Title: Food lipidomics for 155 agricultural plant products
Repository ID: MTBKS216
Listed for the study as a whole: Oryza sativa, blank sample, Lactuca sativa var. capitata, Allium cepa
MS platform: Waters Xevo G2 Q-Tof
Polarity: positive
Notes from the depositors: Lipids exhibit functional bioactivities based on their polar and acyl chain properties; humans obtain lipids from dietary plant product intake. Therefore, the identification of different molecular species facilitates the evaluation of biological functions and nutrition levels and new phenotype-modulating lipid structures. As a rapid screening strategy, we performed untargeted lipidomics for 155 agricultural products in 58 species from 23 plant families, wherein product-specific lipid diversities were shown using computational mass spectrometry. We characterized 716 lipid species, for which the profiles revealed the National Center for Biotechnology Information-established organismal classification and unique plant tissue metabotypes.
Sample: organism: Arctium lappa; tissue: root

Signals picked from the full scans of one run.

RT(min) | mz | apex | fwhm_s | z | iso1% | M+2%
13.17 | 200.062 | 2.9e2 | 1 | - | - | -
13.18 | 169.137 | 2.9e2 | 3 | - | - | -
13.19 | 715.502 | 2.7e2 | 2 | - | - | -
13.20 | 147.935 | 7.5e2 | 3 | - | - | -
13.20 | 1276.044 | 2.8e2 | 1 | - | - | -
13.20 | 712.482 | 3.3e2 | 1 | - | - | -
13.21 | 103.954 | 3.5e2 | 2 | - | - | -
13.21 | 190.957 | 5.2e2 | 3 | - | - | -
13.22 | 170.128 | 3.7e2 | 2 | - | - | -
13.23 | 149.933 | 6.4e2 | 2 | - | - | -
13.24 | 183.151 | 3.1e2 | 2 | - | - | -
13.24 | 714.503 | 2.8e2 | 2 | - | - | -
13.26 | 103.958 | 5.3e2 | 4 | - | - | -
13.26 | 207.164 | 3.0e2 | 3 | - | - | -
13.27 | 170.129 | 5.3e2 | 3 | - | - | -
13.30 | 147.933 | 7.5e2 | 10 | - | - | -
13.30 | 131.107 | 4.1e2 | 2 | - | - | -
13.31 | 105.956 | 5.4e2 | 1 | - | - | -
13.31 | 171.152 | 3.8e2 | 2 | - | - | -
13.33 | 145.984 | 3.3e2 | 5 | - | - | -
13.34 | 182.978 | 3.5e2 | 1 | - | - | -
13.34 | 103.957 | 6.4e2 | 6 | - | - | -
13.36 | 188.958 | 6.5e2 | 2 | - | - | -
13.36 | 118.087 | 3.8e2 | 10 | - | - | -
13.37 | 190.958 | 7.7e2 | 9 | - | - | -
13.39 | 188.960 | 7.9e2 | 1 | - | - | -
13.39 | 129.107 | 3.0e2 | 3 | - | - | -
13.41 | 207.156 | 3.4e2 | 1 | - | - | -
13.43 | 170.129 | 4.5e2 | 4 | - | - | -
13.43 | 207.170 | 4.4e2 | 2 | - | - | -
13.44 | 690.509 | 3.1e2 | 2 | - | - | -
13.44 | 105.954 | 3.3e2 | 2 | - | - | -
13.47 | 190.959 | 6.3e2 | 13 | - | - | -
13.47 | 182.987 | 3.0e2 | 3 | - | - | -
13.48 | 103.960 | 3.7e2 | 2 | - | - | -
13.48 | 171.150 | 3.0e2 | 2 | - | - | -
13.50 | 118.089 | 3.9e2 | 2 | - | - | -
13.50 | 105.956 | 2.7e2 | 4 | - | - | -
13.51 | 125.094 | 3.1e2 | 2 | - | - | -
13.52 | 196.999 | 3.2e2 | 4 | - | - | -
13.53 | 188.959 | 7.4e2 | 9 | - | - | -
13.53 | 155.973 | 3.1e2 | 2 | - | - | -
13.55 | 103.953 | 4.4e2 | 2 | - | - | -
13.56 | 171.149 | 3.5e2 | 3 | - | - | -
13.56 | 197.006 | 3.1e2 | 1 | - | - | -
13.56 | 170.130 | 7.4e2 | 7 | - | - | -
13.57 | 147.927 | 5.7e2 | 2 | - | - | -
13.59 | 155.974 | 3.2e2 | 2 | - | - | -
13.60 | 149.931 | 8.7e2 | 2 | - | - | -
13.60 | 113.068 | 3.3e2 | 2 | - | - | -
13.62 | 145.987 | 4.0e2 | 2 | - | - | -
13.63 | 171.153 | 4.1e2 | 2 | - | - | -
13.64 | 181.126 | 3.8e2 | 2 | - | - | -
13.65 | 188.949 | 4.2e2 | 3 | - | - | -
13.65 | 190.955 | 8.6e2 | 2 | - | - | -
13.66 | 171.151 | 4.7e2 | 3 | - | - | -
13.66 | 169.079 | 2.7e2 | 2 | - | - | -
13.68 | 188.957 | 6.7e2 | 5 | - | - | -
13.68 | 103.951 | 4.5e2 | 2 | - | - | -
13.73 | 171.143 | 3.0e2 | 3 | - | - | -
13.76 | 196.996 | 5.1e2 | 3 | - | - | -
13.77 | 190.955 | 7.4e2 | 3 | - | - | -
13.79 | 169.129 | 4.5e2 | 2 | - | - | -
13.79 | 155.104 | 3.0e2 | 2 | - | - | -
13.80 | 129.099 | 4.2e2 | 2 | - | - | -
13.81 | 171.150 | 3.2e2 | 2 | - | - | -
13.81 | 207.158 | 5.0e2 | 1 | - | - | -
13.82 | 169.083 | 3.7e2 | 4 | - | - | -
13.84 | 118.085 | 3.6e2 | 6 | - | - | -
13.84 | 103.955 | 4.1e2 | 2 | - | - | -
13.87 | 170.130 | 7.1e2 | 2 | - | - | -
13.87 | 149.932 | 4.7e2 | 2 | - | - | -
13.87 | 197.001 | 3.7e2 | 1 | - | - | -
13.88 | 170.124 | 3.5e2 | 1 | - | - | -
13.89 | 149.929 | 9.2e2 | 4 | - | - | -
13.93 | 215.021 | 3.2e2 | 2 | - | - | -
13.93 | 188.960 | 6.3e2 | 6 | - | - | -
13.94 | 169.128 | 2.9e2 | 2 | - | - | -
13.95 | 171.143 | 2.8e2 | 2 | - | - | -
13.96 | 170.128 | 4.2e2 | 3 | - | - | -
13.97 | 188.955 | 7.8e2 | 4 | - | - | -
13.97 | 147.930 | 8.2e2 | 16 | - | - | -
13.99 | 171.150 | 2.8e2 | 2 | - | - | -
14.01 | 170.131 | 5.4e2 | 2 | - | - | -
14.01 | 196.999 | 3.1e2 | 6 | - | - | -
14.01 | 207.165 | 2.9e2 | 3 | - | - | -
14.03 | 170.127 | 5.7e2 | 1 | - | - | -
14.03 | 118.085 | 6.8e2 | 2 | - | - | -
14.03 | 188.961 | 6.1e2 | 4 | - | - | -
14.04 | 190.961 | 6.7e2 | 3 | - | - | -
14.06 | 188.958 | 7.9e2 | 6 | - | - | -
14.06 | 171.150 | 3.4e2 | 3 | - | - | -
14.06 | 182.989 | 3.0e2 | 1 | - | - | -
14.06 | 147.932 | 9.3e2 | 5 | - | - | -
14.07 | 147.978 | 3.9e2 | 2 | - | - | -
14.07 | 139.119 | 4.4e2 | 1 | - | - | -
14.09 | 149.929 | 8.0e2 | 5 | - | - | -
14.10 | 190.956 | 6.8e2 | 4 | - | - | -
14.11 | 170.129 | 5.4e2 | 2 | - | - | -
14.11 | 118.091 | 3.3e2 | 1 | - | - | -
14.13 | 258.119 | 3.8e2 | 1 | - | - | -
14.16 | 190.957 | 7.1e2 | 7 | - | - | -
14.18 | 170.128 | 6.1e2 | 3 | - | - | -
14.18 | 171.145 | 3.9e2 | 4 | - | - | -
14.19 | 146.979 | 7.1e2 | 3 | - | - | -
14.19 | 118.086 | 4.9e2 | 2 | - | - | -
14.19 | 114.090 | 2.7e2 | 3 | - | - | -
14.20 | 147.934 | 5.6e2 | 3 | - | - | -
14.20 | 182.982 | 2.8e2 | 1 | - | - | -
14.21 | 146.983 | 6.4e2 | 2 | - | - | -
14.21 | 129.100 | 2.7e2 | 1 | - | - | -
14.22 | 118.086 | 3.8e2 | 2 | - | - | -
14.23 | 170.130 | 3.9e2 | 6 | - | - | -
14.23 | 103.956 | 3.0e2 | 3 | - | - | -
14.23 | 171.148 | 3.2e2 | 4 | - | - | -
14.23 | 241.705 | 3.1e2 | 2 | - | - | -
14.25 | 141.090 | 4.2e2 | 1 | - | - | -
14.26 | 155.978 | 3.4e2 | 2 | - | - | -
14.26 | 157.084 | 3.0e2 | 2 | - | - | -
14.27 | 215.021 | 2.9e2 | 2 | - | - | -
14.29 | 118.084 | 3.9e2 | 2 | - | - | -
14.32 | 170.125 | 3.5e2 | 7 | - | - | -
14.33 | 188.957 | 8.2e2 | 11 | - | - | -
14.33 | 196.996 | 3.8e2 | 2 | - | - | -
14.33 | 118.091 | 3.1e2 | 3 | - | - | -
14.35 | 169.090 | 2.7e2 | 2 | - | - | -
14.37 | 155.975 | 2.7e2 | 3 | - | - | -
14.40 | 149.928 | 6.8e2 | 3 | - | - | -
14.40 | 170.131 | 6.0e2 | 5 | - | - | -
14.42 | 197.005 | 3.5e2 | 1 | - | - | -
14.43 | 118.090 | 3.1e2 | 4 | - | - | -
14.43 | 188.956 | 5.3e2 | 7 | - | - | -
14.44 | 690.518 | 2.8e2 | 2 | - | - | -
14.47 | 169.087 | 5.1e2 | 2 | - | - | -
14.48 | 198.098 | 4.0e2 | 2 | - | - | -
